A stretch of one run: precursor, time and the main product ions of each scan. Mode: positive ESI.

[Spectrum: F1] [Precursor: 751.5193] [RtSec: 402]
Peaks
184.074 (19%)
185.074 (1%)
394.194 (1%)
478.334 (1%)
489.361 (1%)
490.359 (1%)
613.357 (1%)
650.432 (1%)
751.514 (100%)

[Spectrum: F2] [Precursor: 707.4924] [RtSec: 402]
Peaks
184.072 (11%)
185.074 (1%)
394.195 (1%)
707.495 (100%)

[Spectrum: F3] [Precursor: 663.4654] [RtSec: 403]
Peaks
184.076 (15%)
185.077 (1%)
478.337 (1%)
489.348 (1%)
663.474 (100%)

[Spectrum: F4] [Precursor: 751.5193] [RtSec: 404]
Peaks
95.088 (2%)
153.087 (3%)
177.121 (2%)
184.075 (60%)
185.076 (3%)
394.204 (2%)
466.224 (2%)
467.415 (3%)
478.334 (2%)
751.526 (100%)

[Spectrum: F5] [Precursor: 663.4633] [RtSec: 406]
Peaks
184.073 (26%)
185.077 (2%)
478.325 (1%)
622.014 (1%)
663.464 (100%)

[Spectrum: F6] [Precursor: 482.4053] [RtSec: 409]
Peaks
133.087 (100%)
134.086 (8%)
151.092 (7%)
177.111 (41%)
178.108 (6%)
195.122 (13%)
239.146 (25%)
283.175 (84%)
284.177 (13%)
355.276 (7%)

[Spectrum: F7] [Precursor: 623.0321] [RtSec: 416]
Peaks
393.970 (22%)
413.973 (14%)
415.971 (17%)
455.986 (23%)
475.994 (20%)
477.988 (40%)
540.004 (100%)
541.005 (13%)
558.012 (35%)
623.032 (82%)

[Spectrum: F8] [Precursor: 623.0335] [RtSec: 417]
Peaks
393.971 (25%)
413.976 (16%)
415.974 (14%)
455.989 (21%)
475.995 (23%)
477.991 (39%)
540.007 (100%)
541.010 (12%)
558.016 (37%)
623.033 (97%)

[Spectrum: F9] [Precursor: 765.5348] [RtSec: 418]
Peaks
133.087 (1%)
146.012 (1%)
164.935 (1%)
184.073 (15%)
185.076 (2%)
188.077 (1%)
228.196 (1%)
291.024 (1%)
374.287 (1%)
765.528 (100%)

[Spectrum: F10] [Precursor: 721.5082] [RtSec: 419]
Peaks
134.097 (1%)
184.073 (17%)
185.077 (1%)
186.093 (1%)
363.248 (1%)
519.371 (1%)
535.410 (2%)
721.510 (100%)

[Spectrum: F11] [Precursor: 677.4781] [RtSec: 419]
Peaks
184.073 (47%)
185.080 (2%)
363.245 (1%)
677.482 (100%)

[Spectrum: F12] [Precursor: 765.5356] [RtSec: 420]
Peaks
119.091 (1%)
133.081 (1%)
184.075 (18%)
185.073 (3%)
354.860 (1%)
478.288 (1%)
548.309 (1%)
579.407 (1%)
696.976 (1%)
765.525 (100%)

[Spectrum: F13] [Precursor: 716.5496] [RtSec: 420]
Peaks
133.087 (100%)
146.977 (20%)
177.114 (52%)
178.115 (16%)
184.074 (73%)
283.178 (15%)
374.297 (19%)
503.309 (43%)
535.399 (39%)
659.384 (18%)

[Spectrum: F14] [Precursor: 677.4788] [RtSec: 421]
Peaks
184.073 (25%)
185.074 (2%)
677.478 (100%)

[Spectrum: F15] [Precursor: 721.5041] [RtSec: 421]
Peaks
146.981 (3%)
184.071 (21%)
535.394 (14%)
536.393 (9%)
537.392 (3%)
659.383 (9%)
660.387 (5%)
718.469 (2%)
719.455 (2%)
721.499 (100%)

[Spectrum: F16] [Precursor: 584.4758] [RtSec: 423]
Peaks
133.089 (100%)
134.091 (7%)
177.116 (73%)
178.118 (10%)
221.138 (14%)
239.150 (9%)
283.178 (7%)
327.208 (14%)
371.228 (67%)
372.232 (16%)

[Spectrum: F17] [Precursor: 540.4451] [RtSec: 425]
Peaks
133.089 (100%)
134.092 (8%)
177.112 (43%)
195.124 (7%)
221.138 (8%)
239.141 (9%)
283.175 (11%)
311.286 (4%)
327.204 (58%)
328.209 (9%)

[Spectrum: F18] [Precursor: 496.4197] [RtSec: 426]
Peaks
133.085 (100%)
134.084 (9%)
151.098 (11%)
177.110 (38%)
184.072 (35%)
195.129 (17%)
239.148 (25%)
283.181 (82%)
284.187 (10%)
369.305 (10%)

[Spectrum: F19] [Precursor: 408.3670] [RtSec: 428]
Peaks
107.071 (4%)
133.085 (64%)
134.091 (3%)
135.089 (3%)
151.097 (20%)
177.110 (11%)
184.070 (9%)
195.126 (100%)
196.119 (7%)
197.131 (3%)

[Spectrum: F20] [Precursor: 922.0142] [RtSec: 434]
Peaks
184.077 (14%)
216.101 (5%)
304.260 (5%)
478.340 (5%)
593.363 (5%)
641.403 (7%)
644.026 (6%)
922.006 (100%)

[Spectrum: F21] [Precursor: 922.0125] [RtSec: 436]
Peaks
184.073 (39%)
236.165 (5%)
433.291 (5%)
506.353 (5%)
644.066 (5%)
773.501 (5%)
789.980 (5%)
860.584 (6%)
918.569 (5%)
922.007 (100%)

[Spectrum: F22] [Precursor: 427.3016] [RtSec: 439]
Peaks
135.088 (4%)
175.106 (3%)
184.072 (7%)
185.077 (4%)
199.129 (3%)
311.300 (4%)
371.151 (4%)
381.240 (4%)
425.289 (4%)
427.301 (100%)

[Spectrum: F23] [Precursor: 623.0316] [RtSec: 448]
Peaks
393.971 (24%)
413.979 (14%)
415.974 (13%)
455.988 (20%)
475.993 (22%)
477.990 (36%)
540.007 (100%)
541.008 (14%)
558.016 (32%)
623.032 (94%)

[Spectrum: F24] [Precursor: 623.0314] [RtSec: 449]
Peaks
393.972 (20%)
413.976 (14%)
415.973 (16%)
455.987 (18%)
475.994 (24%)
477.988 (38%)
540.006 (100%)
541.009 (11%)
558.017 (31%)
623.031 (98%)

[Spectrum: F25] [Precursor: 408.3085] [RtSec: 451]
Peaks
122.058 (5%)
150.088 (17%)
164.102 (13%)
178.121 (22%)
192.137 (7%)
206.152 (20%)
248.162 (5%)
250.179 (100%)
251.182 (10%)
266.173 (30%)

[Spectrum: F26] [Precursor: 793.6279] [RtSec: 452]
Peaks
178.120 (8%)
184.073 (20%)
206.151 (11%)
221.174 (68%)
222.180 (13%)
250.177 (100%)
251.181 (14%)
266.172 (29%)
362.303 (9%)
406.291 (7%)

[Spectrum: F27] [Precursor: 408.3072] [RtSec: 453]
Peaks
136.070 (8%)
164.104 (16%)
178.119 (29%)
192.132 (12%)
193.143 (9%)
206.155 (11%)
248.163 (12%)
250.179 (100%)
251.185 (13%)
266.173 (26%)

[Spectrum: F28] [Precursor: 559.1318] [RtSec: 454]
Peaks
184.072 (16%)
223.065 (10%)
225.059 (11%)
227.036 (14%)
287.002 (13%)
301.062 (9%)
303.056 (9%)
357.066 (20%)
557.444 (10%)
559.135 (100%)

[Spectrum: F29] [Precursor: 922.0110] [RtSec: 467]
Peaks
184.074 (13%)
185.075 (3%)
197.016 (3%)
369.816 (3%)
519.265 (3%)
559.530 (3%)
922.015 (100%)

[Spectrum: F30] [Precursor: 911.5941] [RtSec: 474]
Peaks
277.123 (11%)
278.126 (7%)
333.187 (6%)
334.190 (3%)
467.292 (100%)
468.295 (33%)
469.302 (7%)

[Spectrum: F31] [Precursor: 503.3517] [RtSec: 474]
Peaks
259.111 (30%)
260.118 (11%)
275.108 (10%)
277.123 (100%)
278.125 (19%)
289.122 (39%)
290.120 (8%)
317.154 (88%)
318.156 (19%)
335.163 (35%)

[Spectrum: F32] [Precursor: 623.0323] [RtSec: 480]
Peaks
393.971 (23%)
413.978 (14%)
415.972 (15%)
455.989 (19%)
475.994 (22%)
477.989 (40%)
540.006 (97%)
541.008 (13%)
558.016 (36%)
623.033 (100%)

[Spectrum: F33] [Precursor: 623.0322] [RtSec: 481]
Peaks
393.971 (21%)
413.977 (14%)
415.973 (13%)
455.988 (18%)
475.993 (23%)
477.990 (35%)
540.006 (100%)
541.010 (12%)
558.017 (31%)
623.032 (96%)

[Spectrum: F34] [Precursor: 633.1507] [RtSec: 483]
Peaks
184.075 (8%)
223.065 (17%)
225.047 (10%)
286.010 (11%)
301.059 (8%)
355.072 (9%)
357.068 (20%)
358.070 (7%)
374.080 (7%)
633.150 (100%)

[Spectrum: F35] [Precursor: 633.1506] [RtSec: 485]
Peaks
223.077 (11%)
224.066 (12%)
225.042 (15%)
227.039 (9%)
299.059 (19%)
300.065 (10%)
301.059 (15%)
356.073 (11%)
357.063 (18%)
633.147 (100%)

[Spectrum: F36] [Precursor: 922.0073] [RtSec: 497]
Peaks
172.104 (4%)
177.129 (4%)
184.076 (17%)
260.168 (3%)
461.330 (3%)
472.734 (4%)
507.329 (4%)
789.987 (3%)
922.008 (100%)

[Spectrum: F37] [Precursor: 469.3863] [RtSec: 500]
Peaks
150.064 (4%)
184.885 (5%)
212.236 (11%)
230.251 (5%)
231.019 (3%)
239.220 (3%)
283.262 (4%)
290.030 (3%)
343.120 (4%)
469.387 (100%)

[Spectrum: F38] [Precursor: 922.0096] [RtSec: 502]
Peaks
140.073 (3%)
184.074 (13%)
184.888 (3%)
254.026 (3%)
324.291 (3%)
441.298 (3%)
678.968 (4%)
740.524 (3%)
789.988 (3%)
922.006 (100%)

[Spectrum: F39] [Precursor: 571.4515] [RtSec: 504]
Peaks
95.083 (6%)
140.064 (5%)
151.039 (8%)
193.050 (5%)
213.074 (10%)
283.268 (7%)
284.285 (5%)
453.347 (5%)
569.430 (8%)
571.450 (100%)

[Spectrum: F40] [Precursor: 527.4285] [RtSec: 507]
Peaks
109.102 (3%)
184.906 (3%)
190.909 (3%)
209.156 (2%)
218.069 (2%)
283.261 (3%)
284.271 (2%)
350.062 (2%)
525.347 (3%)
527.430 (100%)

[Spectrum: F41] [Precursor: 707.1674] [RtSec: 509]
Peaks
184.072 (10%)
223.061 (9%)
225.047 (8%)
299.064 (10%)
301.059 (9%)
355.070 (11%)
356.071 (10%)
357.070 (13%)
361.023 (7%)
707.167 (100%)

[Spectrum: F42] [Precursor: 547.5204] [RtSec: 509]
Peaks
123.053 (3%)
149.133 (3%)
210.186 (100%)
211.190 (18%)
212.189 (4%)
227.211 (19%)
228.215 (3%)
282.284 (4%)
494.014 (4%)
530.486 (4%)

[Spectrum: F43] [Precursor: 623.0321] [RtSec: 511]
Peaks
393.970 (21%)
413.977 (12%)
415.972 (13%)
455.987 (20%)
475.994 (20%)
477.990 (34%)
540.006 (99%)
541.010 (13%)
558.017 (32%)
623.032 (100%)

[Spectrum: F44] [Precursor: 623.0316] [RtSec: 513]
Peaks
331.953 (12%)
393.970 (22%)
413.976 (13%)
415.972 (13%)
455.987 (20%)
475.994 (21%)
477.989 (40%)
540.005 (100%)
558.015 (31%)
623.031 (97%)

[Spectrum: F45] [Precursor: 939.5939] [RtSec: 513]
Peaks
219.176 (2%)
415.176 (2%)
455.308 (2%)
456.324 (1%)
471.241 (2%)
472.238 (2%)
509.340 (2%)
527.293 (2%)
528.302 (2%)
939.595 (100%)

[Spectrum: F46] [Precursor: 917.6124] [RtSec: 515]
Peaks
415.174 (91%)
416.176 (43%)
471.234 (100%)
472.242 (25%)
509.333 (19%)
527.295 (79%)
528.293 (23%)
563.224 (22%)
581.232 (17%)
619.293 (23%)

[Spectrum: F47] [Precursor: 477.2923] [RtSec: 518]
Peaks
147.115 (13%)
251.042 (7%)
253.042 (100%)
254.049 (10%)
271.054 (14%)
309.106 (42%)
310.110 (7%)
365.165 (28%)
366.174 (5%)
383.181 (5%)

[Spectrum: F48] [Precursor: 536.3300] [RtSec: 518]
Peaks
147.117 (10%)
253.043 (75%)
254.049 (20%)
282.281 (87%)
283.282 (14%)
299.304 (15%)
309.105 (100%)
365.171 (82%)
421.228 (11%)
499.281 (13%)

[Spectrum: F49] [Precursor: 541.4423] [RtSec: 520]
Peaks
119.087 (4%)
126.026 (4%)
256.264 (9%)
282.278 (10%)
284.286 (8%)
311.297 (9%)
499.242 (5%)
499.276 (14%)
539.462 (11%)
541.439 (100%)

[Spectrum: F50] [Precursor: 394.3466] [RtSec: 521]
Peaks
134.097 (21%)
135.109 (2%)
173.097 (2%)
245.008 (2%)
257.057 (2%)
282.218 (2%)
312.136 (2%)
322.251 (9%)
323.255 (7%)
394.344 (100%)

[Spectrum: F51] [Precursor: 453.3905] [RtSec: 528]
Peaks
95.086 (6%)
219.088 (5%)
226.216 (15%)
435.236 (5%)
453.392 (100%)

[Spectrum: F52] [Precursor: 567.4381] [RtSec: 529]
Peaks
97.066 (3%)
281.296 (6%)
282.278 (46%)
283.278 (8%)
299.309 (8%)
310.312 (24%)
311.317 (9%)
327.331 (6%)
389.257 (3%)
567.436 (100%)

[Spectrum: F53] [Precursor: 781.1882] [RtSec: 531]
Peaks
184.071 (14%)
223.063 (11%)
299.064 (12%)
300.062 (15%)
355.070 (22%)
356.069 (12%)
357.070 (17%)
359.028 (12%)
360.025 (11%)
781.186 (100%)

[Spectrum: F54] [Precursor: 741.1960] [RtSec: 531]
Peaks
167.055 (47%)
225.042 (23%)
239.094 (40%)
299.062 (100%)
300.060 (30%)
301.063 (17%)
355.069 (17%)
359.030 (42%)
360.028 (20%)
415.034 (19%)

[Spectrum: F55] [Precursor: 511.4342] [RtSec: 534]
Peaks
247.179 (5%)
256.270 (7%)
272.128 (5%)
282.278 (9%)
283.262 (14%)
285.168 (5%)
373.209 (5%)
509.447 (5%)
511.437 (100%)

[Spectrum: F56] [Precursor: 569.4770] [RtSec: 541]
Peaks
149.089 (5%)
209.158 (4%)
281.308 (5%)
282.280 (8%)
283.283 (13%)
299.317 (5%)
311.317 (8%)
312.322 (7%)
567.488 (6%)
569.475 (100%)

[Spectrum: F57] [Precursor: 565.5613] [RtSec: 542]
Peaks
281.299 (14%)
282.280 (85%)
283.258 (7%)
299.304 (19%)
309.326 (21%)
310.310 (100%)
311.315 (19%)
312.322 (8%)
327.343 (22%)
563.372 (10%)

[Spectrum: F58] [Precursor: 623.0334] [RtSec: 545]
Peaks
393.971 (23%)
413.977 (14%)
415.973 (13%)
455.989 (18%)
475.993 (23%)
477.991 (39%)
540.007 (100%)
541.011 (12%)
558.016 (34%)
623.032 (99%)

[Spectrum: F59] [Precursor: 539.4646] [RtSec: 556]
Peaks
203.078 (3%)
256.262 (5%)
264.269 (45%)
281.295 (13%)
282.279 (100%)
283.279 (17%)
299.310 (11%)
536.574 (3%)
537.347 (3%)
539.458 (38%)

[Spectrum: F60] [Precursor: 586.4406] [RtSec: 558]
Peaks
306.129 (8%)
362.190 (16%)
363.190 (7%)
418.253 (42%)
419.256 (10%)
474.314 (100%)
475.316 (42%)
530.377 (37%)
531.378 (11%)
558.015 (29%)

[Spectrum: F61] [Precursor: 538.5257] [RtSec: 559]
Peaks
236.231 (3%)
252.272 (15%)
264.269 (100%)
265.272 (17%)
280.261 (3%)
281.288 (6%)
282.280 (74%)
283.281 (14%)
299.305 (6%)
536.587 (3%)

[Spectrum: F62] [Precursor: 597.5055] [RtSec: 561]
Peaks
123.041 (4%)
125.073 (4%)
180.080 (4%)
246.175 (4%)
271.018 (4%)
277.151 (4%)
299.057 (4%)
311.310 (8%)
582.499 (4%)
597.511 (100%)

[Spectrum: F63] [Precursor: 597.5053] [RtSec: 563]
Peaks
124.084 (2%)
161.130 (3%)
165.057 (3%)
310.309 (3%)
311.306 (4%)
558.028 (4%)
597.503 (100%)

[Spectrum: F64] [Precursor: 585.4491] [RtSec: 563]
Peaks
177.124 (7%)
282.282 (6%)
308.290 (11%)
455.992 (6%)
474.322 (7%)
476.004 (10%)
558.015 (43%)
583.432 (13%)
583.489 (24%)
585.448 (100%)

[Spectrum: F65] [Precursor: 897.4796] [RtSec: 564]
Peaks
149.061 (12%)
163.112 (34%)
205.119 (14%)
415.178 (14%)
563.228 (100%)
564.229 (35%)
619.293 (46%)
620.294 (20%)
675.353 (20%)
676.358 (17%)

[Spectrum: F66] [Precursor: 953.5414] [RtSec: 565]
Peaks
415.181 (10%)
471.238 (10%)
563.228 (100%)
564.229 (43%)
619.289 (54%)
620.289 (13%)
675.348 (33%)
676.351 (9%)
731.410 (30%)
732.422 (13%)

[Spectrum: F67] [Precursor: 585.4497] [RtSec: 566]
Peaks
165.089 (5%)
299.306 (3%)
331.951 (3%)
475.994 (6%)
485.359 (3%)
511.382 (4%)
529.397 (4%)
558.019 (18%)
583.498 (4%)
585.449 (100%)

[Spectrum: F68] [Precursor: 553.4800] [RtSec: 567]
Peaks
153.128 (2%)
173.098 (2%)
182.902 (3%)
249.114 (3%)
282.271 (3%)
298.350 (3%)
462.426 (2%)
550.622 (14%)
551.635 (6%)
553.480 (100%)

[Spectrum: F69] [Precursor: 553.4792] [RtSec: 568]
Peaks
133.085 (3%)
137.132 (3%)
168.110 (2%)
175.065 (2%)
296.255 (5%)
391.254 (3%)
550.626 (15%)
551.476 (2%)
551.629 (9%)
553.478 (100%)

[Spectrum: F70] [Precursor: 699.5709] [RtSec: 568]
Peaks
133.089 (3%)
138.990 (4%)
207.021 (4%)
279.235 (3%)
466.352 (3%)
511.254 (3%)
645.376 (9%)
655.596 (3%)
697.559 (3%)
699.574 (100%)

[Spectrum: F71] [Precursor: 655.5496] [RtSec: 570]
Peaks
282.275 (2%)
653.531 (3%)
655.547 (100%)

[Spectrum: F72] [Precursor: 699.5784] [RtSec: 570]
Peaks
111.120 (6%)
119.082 (5%)
184.051 (6%)
187.151 (6%)
190.899 (6%)
310.325 (7%)
407.223 (5%)
697.552 (12%)
699.577 (100%)

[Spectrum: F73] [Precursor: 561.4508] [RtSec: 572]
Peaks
149.059 (8%)
153.055 (8%)
181.051 (9%)
191.108 (8%)
207.102 (26%)
209.117 (100%)
231.139 (17%)
237.112 (56%)
238.116 (8%)
559.516 (13%)

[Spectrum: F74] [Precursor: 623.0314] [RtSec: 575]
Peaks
393.970 (24%)
413.975 (16%)
415.972 (16%)
455.987 (20%)
475.994 (24%)
477.987 (42%)
540.004 (100%)
541.009 (13%)
558.015 (35%)
623.028 (97%)

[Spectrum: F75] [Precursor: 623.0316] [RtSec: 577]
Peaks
393.967 (23%)
413.973 (14%)
415.970 (13%)
455.985 (19%)
475.992 (22%)
477.988 (39%)
540.004 (97%)
541.007 (12%)
558.015 (36%)
623.031 (100%)

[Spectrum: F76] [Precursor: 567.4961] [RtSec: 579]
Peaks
281.299 (4%)
282.278 (20%)
283.286 (5%)
299.304 (5%)
300.310 (2%)
310.309 (16%)
311.315 (2%)
312.317 (2%)
327.336 (3%)
567.496 (100%)

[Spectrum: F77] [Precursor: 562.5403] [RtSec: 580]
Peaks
133.087 (21%)
177.109 (21%)
195.122 (100%)
281.293 (10%)
282.280 (49%)
309.320 (17%)
310.309 (40%)
327.333 (20%)
559.521 (29%)
560.526 (16%)

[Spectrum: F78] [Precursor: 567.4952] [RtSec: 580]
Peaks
281.293 (2%)
282.279 (21%)
283.283 (2%)
299.305 (4%)
309.325 (2%)
310.311 (16%)
311.318 (4%)
313.311 (1%)
327.333 (3%)
567.495 (100%)

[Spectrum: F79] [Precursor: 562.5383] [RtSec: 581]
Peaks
133.086 (36%)
151.095 (20%)
177.113 (23%)
195.123 (100%)
281.289 (14%)
282.282 (60%)
309.328 (23%)
310.310 (56%)
559.516 (28%)
560.514 (28%)

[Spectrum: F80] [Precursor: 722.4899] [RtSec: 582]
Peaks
439.202 (20%)
495.265 (99%)
496.269 (30%)
551.327 (100%)
552.331 (35%)
607.390 (80%)
608.394 (33%)
663.452 (47%)
664.456 (20%)
685.434 (32%)

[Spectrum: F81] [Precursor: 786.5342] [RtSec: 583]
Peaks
124.087 (100%)
125.083 (21%)
495.266 (35%)
496.266 (11%)
551.328 (49%)
552.332 (14%)
607.391 (45%)
608.395 (17%)
663.453 (29%)
664.459 (13%)

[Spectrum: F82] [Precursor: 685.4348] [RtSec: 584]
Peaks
685.436 (100%)

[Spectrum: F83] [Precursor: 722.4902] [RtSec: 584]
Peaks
439.203 (17%)
495.265 (93%)
496.268 (27%)
551.326 (100%)
552.330 (36%)
607.389 (83%)
608.392 (33%)
663.452 (45%)
664.456 (20%)
685.434 (21%)

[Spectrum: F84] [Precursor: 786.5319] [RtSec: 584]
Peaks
124.087 (100%)
125.086 (12%)
495.265 (41%)
496.271 (15%)
551.328 (51%)
552.332 (15%)
607.390 (43%)
608.394 (18%)
663.453 (26%)
664.455 (11%)

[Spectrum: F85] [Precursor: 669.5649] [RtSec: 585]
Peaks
441.207 (19%)
442.216 (7%)
496.271 (11%)
497.270 (21%)
498.275 (25%)
552.330 (5%)
553.336 (20%)
554.339 (13%)
610.404 (6%)
669.563 (100%)

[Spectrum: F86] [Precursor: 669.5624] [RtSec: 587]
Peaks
113.057 (3%)
138.022 (3%)
237.107 (3%)
282.281 (6%)
283.278 (3%)
440.210 (3%)
498.272 (4%)
553.338 (3%)
667.546 (3%)
669.567 (100%)

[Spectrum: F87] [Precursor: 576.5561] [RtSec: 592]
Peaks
132.058 (5%)
133.084 (13%)
151.092 (6%)
177.113 (8%)
195.124 (100%)
196.124 (6%)
239.087 (6%)
299.299 (5%)
312.284 (5%)
518.479 (6%)

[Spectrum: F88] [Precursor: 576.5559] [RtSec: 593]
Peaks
107.073 (5%)
133.086 (38%)
151.101 (8%)
152.102 (5%)
177.113 (6%)
195.122 (100%)
196.120 (14%)
267.129 (5%)
517.469 (6%)
574.422 (8%)

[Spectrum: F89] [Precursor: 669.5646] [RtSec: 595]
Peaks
209.195 (5%)
311.289 (5%)
319.218 (4%)
369.146 (5%)
399.317 (5%)
523.483 (4%)
585.300 (5%)
587.558 (7%)
667.548 (72%)
669.565 (100%)

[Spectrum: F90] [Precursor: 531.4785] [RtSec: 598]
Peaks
107.050 (100%)
108.052 (14%)
147.085 (12%)
149.059 (64%)
150.064 (5%)
163.109 (21%)
203.143 (7%)
205.122 (10%)
219.176 (10%)
515.435 (6%)

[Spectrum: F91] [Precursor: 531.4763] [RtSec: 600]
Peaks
107.050 (100%)
108.053 (8%)
147.077 (8%)
149.059 (77%)
150.063 (9%)
163.113 (32%)
205.124 (11%)
219.174 (18%)
515.452 (9%)
529.371 (5%)

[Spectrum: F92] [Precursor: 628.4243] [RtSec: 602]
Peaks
530.323 (28%)
543.334 (12%)
571.363 (21%)
572.375 (61%)
573.375 (28%)
574.365 (43%)
587.390 (13%)
588.410 (27%)
625.537 (100%)
626.540 (75%)

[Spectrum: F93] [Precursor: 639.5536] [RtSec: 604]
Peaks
142.097 (2%)
181.083 (2%)
283.272 (3%)
637.532 (9%)
639.552 (100%)

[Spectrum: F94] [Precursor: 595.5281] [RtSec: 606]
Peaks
107.974 (3%)
121.065 (3%)
309.305 (3%)
310.310 (12%)
311.301 (5%)
311.337 (4%)
312.327 (4%)
327.336 (3%)
593.507 (5%)
595.527 (100%)

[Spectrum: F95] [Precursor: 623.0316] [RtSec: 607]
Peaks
331.953 (17%)
393.970 (23%)
413.978 (16%)
415.973 (13%)
455.989 (20%)
475.993 (20%)
477.991 (40%)
540.005 (100%)
558.016 (30%)
623.031 (90%)

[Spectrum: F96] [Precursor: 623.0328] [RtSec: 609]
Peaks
331.956 (15%)
393.969 (26%)
413.975 (17%)
415.972 (18%)
455.988 (18%)
475.994 (19%)
477.989 (39%)
540.006 (100%)
558.017 (32%)
623.032 (95%)

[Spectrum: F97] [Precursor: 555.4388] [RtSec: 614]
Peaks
243.946 (4%)
290.962 (5%)
299.060 (7%)
327.082 (4%)
373.077 (4%)
464.897 (4%)
552.499 (26%)
552.641 (5%)
553.510 (11%)
555.440 (100%)

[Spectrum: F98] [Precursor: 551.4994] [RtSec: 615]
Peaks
140.069 (2%)
223.062 (2%)
261.143 (2%)
280.277 (2%)
282.278 (3%)
296.297 (4%)
310.305 (2%)
369.290 (2%)
384.998 (2%)
551.499 (100%)

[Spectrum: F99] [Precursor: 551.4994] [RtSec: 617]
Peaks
183.097 (1%)
211.047 (1%)
282.271 (1%)
298.344 (2%)
350.146 (1%)
355.289 (2%)
407.231 (2%)
549.368 (1%)
549.471 (1%)
551.501 (100%)

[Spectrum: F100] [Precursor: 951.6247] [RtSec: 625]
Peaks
117.963 (5%)
189.025 (5%)
317.152 (7%)
318.151 (8%)
373.215 (10%)
374.217 (8%)
579.918 (5%)
951.629 (100%)

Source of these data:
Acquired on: maXis
Run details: material: lithocholic acid standard; run type: standard; method: positive ESI, C18, maXis qTOF
Dataset: BileAcid - AnimalExtracts 88 positive
Tags: bile acid, animal extract
